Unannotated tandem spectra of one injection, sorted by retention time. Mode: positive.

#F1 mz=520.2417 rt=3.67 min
-----
520.242 (100)
463.700 (44)
464.201 (30)
249.157 (15)
136.074 (9)
86.096 (5)
229.154 (4)
485.237 (3)
215.137 (2)
464.692 (2)
-----

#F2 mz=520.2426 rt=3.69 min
-----
520.241 (100)
463.699 (34)
464.206 (24)
86.093 (7)
499.198 (7)
276.115 (7)
250.160 (6)
464.702 (5)
415.188 (5)
249.164 (4)
-----

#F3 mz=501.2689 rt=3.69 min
-----
136.075 (100)
383.228 (31)
399.201 (16)
217.134 (11)
286.175 (10)
384.228 (10)
91.051 (9)
400.207 (9)
119.048 (9)
184.137 (9)
-----

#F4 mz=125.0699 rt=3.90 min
-----
125.069 (100)
103.028 (11)
84.970 (8)
97.079 (6)
113.033 (6)
115.963 (6)
84.956 (6)
83.059 (4)
-----

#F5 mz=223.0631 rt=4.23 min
-----
223.063 (100)
187.963 (97)
211.135 (97)
171.012 (91)
181.075 (85)
202.002 (82)
125.072 (76)
156.976 (76)
171.086 (76)
219.018 (70)
-----

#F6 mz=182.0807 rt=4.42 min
-----
182.078 (100)
153.137 (21)
159.969 (19)
95.034 (19)
151.044 (16)
155.118 (16)
147.049 (15)
153.104 (15)
165.097 (15)
160.056 (14)
-----

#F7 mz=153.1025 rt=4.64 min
-----
153.104 (100)
135.091 (25)
123.090 (20)
105.066 (7)
113.065 (7)
94.061 (6)
131.947 (6)
81.030 (5)
122.084 (5)
-----

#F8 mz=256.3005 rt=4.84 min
-----
256.300 (100)
85.098 (9)
221.150 (9)
228.089 (9)
172.961 (8)
235.129 (8)
169.005 (8)
217.103 (8)
234.111 (7)
204.144 (7)
-----

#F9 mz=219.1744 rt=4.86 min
-----
219.174 (100)
203.148 (11)
181.065 (10)
162.083 (9)
134.886 (8)
197.096 (7)
84.082 (6)
163.115 (6)
116.987 (5)
121.101 (5)
-----

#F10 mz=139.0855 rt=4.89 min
-----
139.085 (100)
121.072 (14)
109.074 (11)
107.034 (9)
117.993 (8)
121.036 (7)
94.057 (5)
-----

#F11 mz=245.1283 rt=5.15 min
-----
245.132 (100)
120.079 (29)
224.100 (12)
212.132 (11)
184.058 (10)
243.092 (9)
98.059 (9)
116.965 (8)
122.085 (8)
124.084 (8)
-----

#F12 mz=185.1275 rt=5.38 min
-----
185.125 (100)
140.104 (23)
86.096 (22)
132.963 (20)
114.091 (18)
148.959 (16)
100.027 (16)
161.978 (16)
117.980 (13)
164.076 (12)
-----

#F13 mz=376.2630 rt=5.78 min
-----
145.101 (100)
86.058 (85)
159.118 (51)
230.154 (51)
146.105 (32)
119.085 (29)
117.071 (25)
376.268 (24)
261.087 (18)
313.117 (18)
-----

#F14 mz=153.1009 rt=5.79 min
-----
153.099 (100)
110.056 (16)
144.084 (13)
111.060 (11)
135.080 (10)
121.074 (10)
124.038 (10)
110.037 (9)
141.044 (8)
124.094 (7)
-----

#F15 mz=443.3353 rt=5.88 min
-----
443.337 (100)
267.105 (11)
193.979 (6)
229.098 (6)
326.162 (6)
433.817 (6)
130.993 (6)
80.948 (5)
229.160 (5)
303.127 (5)
-----

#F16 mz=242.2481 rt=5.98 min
-----
242.247 (100)
120.079 (16)
226.120 (9)
233.819 (8)
173.964 (7)
217.117 (7)
225.160 (7)
224.973 (6)
227.039 (6)
155.999 (6)
-----

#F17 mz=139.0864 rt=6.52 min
-----
139.084 (100)
121.085 (11)
80.937 (11)
109.073 (11)
121.958 (10)
121.018 (5)
-----

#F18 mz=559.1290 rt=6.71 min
-----
559.131 (100)
357.068 (11)
225.046 (7)
358.069 (5)
372.098 (5)
297.082 (4)
226.051 (4)
301.063 (4)
373.086 (4)
128.962 (3)
-----

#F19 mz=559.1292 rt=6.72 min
-----
559.130 (100)
357.069 (10)
226.043 (10)
299.085 (9)
160.050 (7)
214.124 (6)
373.105 (6)
128.070 (6)
225.044 (6)
225.070 (6)
-----

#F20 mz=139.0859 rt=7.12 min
-----
139.084 (100)
121.073 (50)
115.012 (11)
116.971 (11)
119.956 (5)
-----

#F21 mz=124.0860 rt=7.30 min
-----
124.086 (100)
83.054 (9)
-----

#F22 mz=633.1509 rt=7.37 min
-----
633.149 (100)
373.097 (14)
225.044 (9)
299.074 (8)
356.074 (8)
227.020 (5)
223.067 (3)
431.078 (3)
149.046 (3)
268.987 (3)
-----

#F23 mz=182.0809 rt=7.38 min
-----
182.083 (100)
136.077 (20)
165.074 (20)
153.135 (17)
139.990 (13)
155.117 (12)
140.070 (9)
166.054 (9)
146.060 (9)
114.086 (8)
-----

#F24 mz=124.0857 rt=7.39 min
-----
124.087 (100)
123.091 (9)
124.039 (6)
123.962 (5)
-----

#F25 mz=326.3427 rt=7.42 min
-----
326.342 (100)
285.277 (18)
102.091 (10)
85.099 (7)
256.266 (7)
95.085 (6)
324.328 (6)
303.292 (5)
286.281 (5)
268.276 (4)
-----

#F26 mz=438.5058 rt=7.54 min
-----
438.505 (100)
203.105 (10)
207.116 (4)
157.102 (3)
85.097 (2)
169.101 (2)
119.048 (2)
260.007 (2)
176.993 (2)
398.899 (1)
-----

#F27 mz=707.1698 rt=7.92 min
-----
707.170 (100)
373.095 (7)
429.089 (7)
355.072 (5)
225.047 (5)
226.047 (5)
357.068 (4)
359.037 (4)
299.073 (4)
356.075 (4)
-----

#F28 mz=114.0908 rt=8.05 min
-----
114.093 (100)
90.001 (11)
109.010 (11)
100.995 (9)
110.960 (8)
92.948 (6)
108.006 (5)
-----

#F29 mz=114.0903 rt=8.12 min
-----
114.089 (100)
109.008 (14)
90.000 (11)
100.002 (9)
-----

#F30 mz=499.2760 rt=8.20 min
-----
499.278 (100)
447.732 (10)
326.785 (10)
197.141 (9)
391.289 (8)
203.107 (7)
272.818 (7)
455.313 (6)
211.141 (6)
287.350 (6)
-----

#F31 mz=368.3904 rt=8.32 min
-----
368.390 (100)
145.134 (8)
144.136 (7)
97.066 (7)
278.080 (6)
238.028 (6)
366.374 (6)
227.954 (6)
282.318 (6)
83.086 (5)
-----

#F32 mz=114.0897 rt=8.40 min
-----
114.089 (100)
108.008 (13)
74.939 (8)
-----

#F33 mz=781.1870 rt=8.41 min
-----
781.188 (100)
373.103 (24)
299.063 (16)
355.070 (14)
372.107 (13)
371.103 (12)
225.039 (12)
357.069 (11)
297.076 (9)
300.061 (9)
-----

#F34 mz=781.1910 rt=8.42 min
-----
781.189 (100)
371.101 (28)
225.047 (22)
372.103 (21)
373.099 (21)
299.069 (18)
355.071 (16)
301.055 (14)
285.012 (13)
359.034 (13)
-----

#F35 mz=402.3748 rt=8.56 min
-----
402.374 (100)
190.900 (25)
233.128 (12)
150.093 (10)
208.916 (9)
132.084 (7)
400.336 (6)
151.041 (6)
127.123 (5)
184.889 (4)
-----

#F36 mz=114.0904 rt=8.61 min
-----
114.090 (100)
114.066 (12)
114.112 (10)
113.106 (7)
-----

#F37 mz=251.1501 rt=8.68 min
-----
251.153 (100)
110.073 (42)
83.058 (17)
211.140 (16)
136.072 (14)
217.069 (14)
82.052 (13)
167.094 (13)
208.151 (13)
235.127 (12)
-----

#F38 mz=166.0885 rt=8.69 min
-----
120.080 (100)
166.092 (41)
124.088 (37)
103.047 (11)
95.062 (10)
149.058 (9)
93.067 (8)
121.083 (8)
148.072 (7)
137.106 (5)
-----

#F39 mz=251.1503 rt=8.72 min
-----
195.113 (100)
86.094 (59)
82.055 (56)
98.058 (56)
210.223 (52)
165.078 (50)
164.081 (48)
178.136 (48)
110.074 (44)
111.077 (44)
-----

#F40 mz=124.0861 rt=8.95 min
-----
124.086 (100)
97.070 (2)
-----

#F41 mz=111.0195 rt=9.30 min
-----
97.009 (100)
106.014 (53)
109.016 (28)
100.016 (19)
107.010 (15)
99.008 (14)
78.999 (13)
88.006 (13)
88.021 (12)
98.006 (10)
-----

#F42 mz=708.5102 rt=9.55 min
-----
663.457 (100)
495.268 (80)
664.456 (43)
439.201 (41)
327.076 (27)
607.388 (26)
383.143 (21)
496.270 (17)
708.511 (14)
608.395 (14)
-----

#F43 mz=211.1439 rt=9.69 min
-----
211.147 (100)
114.093 (15)
86.093 (14)
85.053 (13)
98.059 (13)
194.158 (10)
136.085 (8)
82.065 (8)
183.146 (7)
168.069 (6)
-----

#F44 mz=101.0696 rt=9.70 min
-----
101.069 (100)
100.092 (12)
100.931 (6)
-----

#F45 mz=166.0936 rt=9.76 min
-----
166.095 (100)
120.080 (77)
124.087 (55)
125.084 (21)
121.079 (17)
103.055 (15)
148.088 (15)
104.057 (9)
126.059 (9)
91.057 (9)
-----

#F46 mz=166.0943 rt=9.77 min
-----
120.080 (100)
124.084 (90)
139.125 (25)
122.083 (24)
125.069 (21)
131.047 (16)
80.948 (10)
107.061 (10)
121.075 (9)
149.106 (9)
-----

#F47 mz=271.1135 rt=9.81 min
-----
271.113 (100)
256.268 (17)
98.058 (16)
217.079 (14)
88.044 (10)
228.091 (9)
269.136 (9)
228.257 (7)
105.068 (5)
-----

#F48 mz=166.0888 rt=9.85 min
-----
120.080 (100)
166.092 (76)
124.086 (60)
122.087 (15)
125.081 (10)
140.130 (8)
121.063 (7)
83.057 (6)
119.072 (6)
123.092 (6)
-----

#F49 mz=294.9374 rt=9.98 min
-----
90.975 (100)
158.964 (44)
226.950 (37)
172.098 (12)
117.070 (11)
251.096 (9)
234.133 (9)
254.294 (9)
254.265 (8)
90.954 (7)
-----

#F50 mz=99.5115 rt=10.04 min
-----
97.009 (100)
88.003 (37)
98.007 (11)
78.998 (8)
74.937 (4)
89.001 (3)
79.107 (2)
-----

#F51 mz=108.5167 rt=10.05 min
-----
87.004 (100)
96.009 (86)
97.009 (23)
98.012 (14)
88.005 (12)
95.012 (11)
105.015 (10)
106.014 (8)
99.006 (6)
90.948 (6)
-----

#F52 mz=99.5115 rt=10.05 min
-----
97.008 (100)
88.003 (35)
87.004 (21)
98.006 (14)
96.009 (12)
89.001 (7)
78.998 (2)
-----

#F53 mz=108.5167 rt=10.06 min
-----
87.003 (100)
96.008 (83)
105.014 (13)
86.005 (10)
95.010 (10)
77.999 (8)
97.008 (7)
98.013 (5)
99.013 (3)
88.003 (3)
-----

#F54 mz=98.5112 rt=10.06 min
-----
87.004 (100)
96.009 (85)
97.008 (40)
77.997 (14)
88.004 (8)
89.000 (6)
79.000 (4)
79.043 (3)
83.998 (3)
90.948 (2)
-----

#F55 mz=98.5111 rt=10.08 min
-----
87.003 (100)
96.008 (88)
97.008 (24)
77.998 (8)
88.004 (8)
95.011 (6)
86.007 (5)
90.946 (5)
-----

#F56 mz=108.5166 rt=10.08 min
-----
87.003 (100)
96.008 (74)
105.014 (10)
86.005 (8)
77.999 (5)
95.009 (5)
-----

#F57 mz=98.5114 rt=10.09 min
-----
87.003 (100)
96.009 (94)
97.009 (9)
77.999 (7)
90.946 (5)
86.005 (3)
95.012 (3)
88.004 (2)
-----

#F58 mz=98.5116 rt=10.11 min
-----
87.004 (100)
96.009 (99)
97.008 (7)
86.007 (5)
77.998 (4)
88.004 (3)
-----

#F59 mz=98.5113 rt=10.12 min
-----
96.009 (100)
87.004 (97)
78.000 (10)
86.006 (8)
97.009 (7)
90.946 (6)
95.012 (4)
-----

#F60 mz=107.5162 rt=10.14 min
-----
95.010 (100)
86.007 (57)
96.008 (49)
87.000 (40)
93.018 (23)
90.945 (13)
90.906 (10)
75.009 (9)
96.941 (9)
82.992 (8)
-----

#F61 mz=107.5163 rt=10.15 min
-----
86.005 (100)
95.010 (36)
87.003 (33)
105.014 (15)
104.014 (11)
88.931 (10)
93.019 (10)
90.905 (9)
104.036 (9)
75.009 (9)
-----

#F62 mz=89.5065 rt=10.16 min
-----
87.003 (100)
86.005 (10)
77.998 (3)
87.084 (3)
-----

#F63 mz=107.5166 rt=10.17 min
-----
86.006 (100)
95.010 (49)
87.004 (20)
88.929 (19)
96.009 (13)
77.998 (12)
93.017 (10)
106.015 (6)
104.017 (5)
87.103 (5)
-----

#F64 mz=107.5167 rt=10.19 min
-----
86.005 (100)
87.004 (68)
95.010 (50)
96.008 (30)
104.015 (24)
88.933 (22)
88.005 (19)
77.020 (10)
77.997 (10)
98.940 (7)
-----

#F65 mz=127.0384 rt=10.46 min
-----
127.037 (100)
84.959 (49)
109.029 (8)
102.947 (7)
99.048 (6)
117.956 (6)
120.978 (6)
99.093 (5)
113.031 (4)
-----

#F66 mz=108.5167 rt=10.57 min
-----
96.008 (100)
87.004 (72)
105.013 (23)
97.008 (8)
106.011 (7)
77.995 (7)
90.939 (7)
-----

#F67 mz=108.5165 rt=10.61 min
-----
87.003 (100)
96.010 (32)
77.997 (13)
95.018 (8)
86.005 (6)
102.946 (5)
-----

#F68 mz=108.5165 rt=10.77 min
-----
87.003 (100)
96.007 (47)
105.013 (16)
95.011 (15)
86.006 (10)
-----

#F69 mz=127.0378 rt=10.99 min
-----
127.037 (100)
84.959 (54)
102.971 (21)
84.040 (12)
110.038 (12)
85.962 (10)
103.970 (8)
81.020 (6)
109.027 (6)
120.976 (5)
-----

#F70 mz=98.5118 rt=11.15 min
-----
96.009 (100)
87.004 (39)
77.004 (11)
90.941 (8)
-----

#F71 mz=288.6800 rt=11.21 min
-----
110.070 (100)
116.067 (41)
223.150 (31)
251.150 (21)
178.134 (20)
252.153 (16)
224.155 (14)
113.054 (12)
86.098 (11)
159.875 (11)
-----

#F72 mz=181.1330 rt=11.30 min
-----
181.131 (100)
163.137 (19)
141.958 (17)
153.135 (17)
117.938 (16)
145.040 (14)
164.962 (13)
156.066 (13)
166.070 (13)
169.042 (13)
-----

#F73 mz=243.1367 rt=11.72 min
-----
243.135 (100)
120.080 (18)
97.103 (14)
225.150 (13)
226.214 (10)
216.104 (10)
129.100 (9)
189.134 (9)
113.109 (8)
197.125 (8)
-----

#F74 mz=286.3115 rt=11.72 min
-----
286.315 (100)
85.101 (12)
246.129 (10)
107.050 (9)
241.141 (9)
86.103 (9)
97.057 (8)
245.145 (8)
246.075 (8)
284.290 (8)
-----

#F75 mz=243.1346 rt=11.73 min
-----
243.136 (100)
154.075 (16)
225.147 (12)
205.010 (10)
172.117 (9)
161.968 (9)
181.097 (8)
98.057 (8)
166.095 (7)
133.980 (6)
-----

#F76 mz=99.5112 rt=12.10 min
-----
97.009 (100)
88.001 (35)
98.006 (25)
96.009 (11)
75.932 (10)
93.996 (5)
-----

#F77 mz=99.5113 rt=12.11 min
-----
97.008 (100)
88.004 (64)
98.007 (38)
92.918 (9)
93.997 (7)
89.002 (7)
-----

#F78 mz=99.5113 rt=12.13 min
-----
97.010 (100)
88.003 (54)
98.000 (13)
84.948 (10)
96.078 (9)
96.010 (8)
78.998 (7)
-----

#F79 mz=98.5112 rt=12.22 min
-----
96.008 (100)
87.003 (49)
97.010 (28)
84.004 (12)
91.999 (11)
95.012 (11)
-----

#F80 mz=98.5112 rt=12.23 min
-----
87.003 (100)
96.008 (71)
90.946 (11)
88.002 (6)
89.940 (5)
97.008 (5)
-----

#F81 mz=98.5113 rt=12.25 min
-----
96.010 (100)
87.004 (55)
97.009 (39)
77.997 (12)
82.994 (10)
94.010 (10)
89.952 (7)
88.024 (6)
90.950 (6)
-----

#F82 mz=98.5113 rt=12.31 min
-----
96.008 (100)
87.003 (70)
97.009 (28)
88.022 (15)
77.998 (13)
90.948 (11)
87.068 (3)
96.106 (3)
-----

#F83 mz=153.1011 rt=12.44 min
-----
153.099 (100)
131.025 (31)
135.090 (24)
113.963 (19)
119.018 (15)
122.087 (15)
148.027 (14)
80.047 (13)
85.072 (10)
131.975 (10)
-----

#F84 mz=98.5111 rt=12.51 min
-----
87.004 (100)
96.010 (49)
88.024 (31)
95.012 (16)
86.007 (15)
79.019 (12)
77.996 (11)
-----

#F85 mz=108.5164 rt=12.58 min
-----
96.008 (100)
87.003 (50)
86.006 (37)
77.000 (25)
96.075 (21)
97.877 (21)
105.014 (18)
95.036 (17)
95.013 (12)
98.135 (11)
-----

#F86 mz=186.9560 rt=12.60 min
-----
181.954 (100)
161.071 (82)
152.066 (65)
163.940 (62)
118.944 (55)
145.932 (49)
143.057 (35)
135.946 (32)
170.076 (32)
172.808 (31)
-----

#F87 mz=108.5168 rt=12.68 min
-----
96.009 (100)
87.004 (68)
105.014 (16)
86.005 (16)
99.956 (8)
-----

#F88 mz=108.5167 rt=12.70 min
-----
87.003 (100)
96.009 (89)
94.010 (23)
77.999 (16)
-----

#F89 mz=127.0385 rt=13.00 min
-----
127.037 (100)
84.960 (17)
105.021 (12)
82.063 (11)
-----

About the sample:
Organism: Klebsiella oxytoca
MS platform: maXis 4G
Run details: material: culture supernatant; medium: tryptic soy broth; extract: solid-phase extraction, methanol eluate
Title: AMG Bloom Attack
